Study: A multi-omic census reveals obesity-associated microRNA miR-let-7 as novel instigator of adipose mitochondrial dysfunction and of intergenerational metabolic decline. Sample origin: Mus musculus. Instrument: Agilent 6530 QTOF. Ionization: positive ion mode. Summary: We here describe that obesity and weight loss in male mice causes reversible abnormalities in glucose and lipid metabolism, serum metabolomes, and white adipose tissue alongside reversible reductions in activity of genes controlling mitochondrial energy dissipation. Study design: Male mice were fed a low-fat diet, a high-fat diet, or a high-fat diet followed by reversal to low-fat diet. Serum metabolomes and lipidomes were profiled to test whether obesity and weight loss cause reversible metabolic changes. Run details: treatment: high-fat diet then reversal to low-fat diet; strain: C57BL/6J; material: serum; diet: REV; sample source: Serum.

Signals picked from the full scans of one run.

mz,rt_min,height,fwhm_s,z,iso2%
272.184,5.45,8.4e2,2,-,-
133.039,5.45,7.1e2,2,-,-
274.183,5.45,3.0e3,2,-,-
102.127,5.45,7.3e2,5,-,-
158.002,5.46,1.3e3,4,-,-
118.085,5.46,1.0e3,2,-,-
103.955,5.46,8.8e2,6,-,-
615.270,5.46,7.8e2,3,-,-
585.270,5.47,2.1e3,2,-,-
253.044,5.47,1.3e3,2,-,-
345.055,5.48,8.1e2,2,-,-
147.080,5.49,1.6e3,7,-,-
793.338,5.49,1.2e3,2,-,-
533.148,5.49,6.8e2,1,-,-
89.060,5.49,2.1e3,7,-,-
316.210,5.49,1.3e3,2,-,-
163.042,5.49,1.1e3,2,-,-
105.046,5.49,8.2e2,8,-,-
156.138,5.50,8.1e2,2,-,-
258.134,5.51,4.2e3,2,-,-
263.089,5.51,2.9e3,2,-,-
241.107,5.51,2.2e3,2,-,-
205.086,5.51,1.9e3,2,-,-
185.054,5.53,7.0e2,2,-,-
209.117,5.53,3.6e3,4,-,-
190.086,5.53,2.2e3,2,-,-
207.066,5.54,1.6e3,2,-,-
103.054,5.54,8.7e2,7,-,-
200.235,5.55,1.3e3,2,-,-
307.114,5.56,3.5e3,2,-,-
623.244,5.56,3.4e3,2,-,-
285.134,5.56,1.4e3,2,-,-
177.112,5.56,1.1e3,3,-,-
105.043,5.56,8.3e2,4,-,-
351.141,5.59,2.9e3,3,1,-
449.264,5.59,1.1e3,2,-,-
226.143,5.60,1.4e3,2,-,-
390.212,5.61,3.5e3,3,1,-
573.267,5.61,4.1e3,2,1,15
535.311,5.61,2.7e3,2,1,-
395.166,5.61,2.5e3,2,1,-
300.198,5.61,1.2e3,2,-,-
158.002,5.61,1.1e3,16,-,-
617.293,5.62,1.7e3,2,-,-
300.286,5.62,8.1e2,2,-,-
434.238,5.62,3.6e3,2,-,-
439.191,5.62,1.7e3,3,-,-
358.126,5.63,2.9e3,2,-,-
645.347,5.63,1.5e3,2,1,-
211.133,5.63,1.4e3,3,-,-
229.144,5.63,1.0e3,2,-,-
579.335,5.63,7.7e2,2,-,-
478.264,5.64,2.8e3,2,1,-
294.140,5.64,8.9e2,4,-,-
684.416,5.64,2.1e3,2,1,-
483.213,5.64,1.3e3,2,-,-
527.230,5.64,9.1e2,3,-,-
943.991,5.64,7.7e2,9,-,-
217.091,5.65,1.2e3,2,-,-
522.292,5.65,1.2e3,2,-,-
407.169,5.65,8.6e2,2,-,-
571.251,5.65,7.7e2,9,-,-
202.144,5.66,3.4e3,2,-,-
295.187,5.66,1.4e3,2,-,-
109.099,5.66,9.3e2,2,-,-
191.105,5.66,2.7e3,2,-,-
169.121,5.66,2.0e3,3,-,-
101.074,5.66,1.1e3,3,-,-
277.139,5.67,1.0e3,5,-,-
227.126,5.67,8.5e2,3,-,-
309.110,5.67,7.0e2,4,-,-
338.173,5.67,7.2e2,3,-,-
249.111,5.68,1.2e3,5,-,-
130.049,5.68,8.7e2,3,-,-
205.087,5.68,7.8e2,2,-,-
209.080,5.69,1.6e3,2,-,-
149.023,5.69,1.3e3,2,-,-
125.986,5.69,1.2e3,14,-,-
151.110,5.69,8.4e2,4,-,-
314.307,5.69,1.2e3,2,-,-
136.050,5.69,7.5e2,5,-,-
114.068,5.71,9.5e2,2,-,-
527.224,5.71,8.6e2,6,-,-
593.237,5.71,7.1e2,4,-,-
355.262,5.71,4.1e3,2,-,-
391.284,5.71,2.3e3,2,-,-
455.224,5.71,1.2e3,1,-,-
483.202,5.71,7.0e2,5,-,-
277.142,5.72,1.0e3,5,-,-
244.154,5.72,9.1e2,4,-,-
224.126,5.72,1.5e3,2,-,-
290.269,5.73,3.8e3,2,1,-
534.316,5.73,2.7e3,3,1,-
456.330,5.73,1.4e3,2,-,-
307.152,5.73,1.1e3,2,-,-
147.079,5.73,1.0e3,1,-,-
512.334,5.73,2.7e3,4,1,-
121.172,5.73,7.0e2,4,-,-
151.112,5.74,8.0e2,3,-,-
320.186,5.76,2.7e3,4,-,-
